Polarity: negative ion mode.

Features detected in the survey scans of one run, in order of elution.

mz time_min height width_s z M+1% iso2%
318.799 18.80 6.1e0 4 - - -
229.027 18.81 7.1e0 6 - - -
145.935 18.82 1.5e1 5 - - -
164.900 18.82 1.2e1 3 - - -
156.904 18.82 1.1e1 5 - - -
206.978 18.83 2.8e1 14 - - -
162.990 18.83 1.8e1 10 - - -
101.945 18.84 6.1e0 4 - - -
173.878 18.85 3.1e1 7 - - -
190.931 18.85 2.7e1 3 - - -
134.992 18.85 1.8e1 10 - - -
146.941 18.86 2.8e1 17 - - -
160.896 18.86 1.0e1 6 - - -
162.895 18.87 1.8e1 9 - - -
129.884 18.87 6.1e0 4 - - -
190.877 18.87 6.4e0 6 - - -
129.878 18.87 5.6e0 5 - - -
152.903 18.88 1.6e1 9 - - -
174.881 18.88 1.3e1 9 - - -
158.902 18.88 5.1e0 4 - - -
115.922 18.91 8.1e0 6 - - -
147.895 18.91 6.1e0 3 - - -
148.895 18.93 5.1e0 3 - - -
218.870 18.94 1.7e1 14 - - -
146.892 18.94 7.3e0 4 - - -
145.935 18.95 1.4e1 7 - - -
352.859 18.95 1.2e1 6 - - -
158.895 18.95 7.1e0 5 - - -
146.944 18.96 2.4e1 8 - - -
145.929 18.96 1.7e1 11 - - -
103.923 18.96 1.5e1 4 - - -
178.985 18.96 1.2e1 9 - - -
469.796 18.97 1.0e1 4 - - -
570.708 18.97 9.8e0 3 - - -
161.900 18.97 6.1e0 5 - - -
173.875 18.98 2.7e1 6 - - -
152.898 18.98 1.0e1 3 - - -
294.838 18.99 5.6e0 4 - - -
190.933 19.02 3.3e1 15 - - -
160.898 19.02 1.5e1 5 - - -
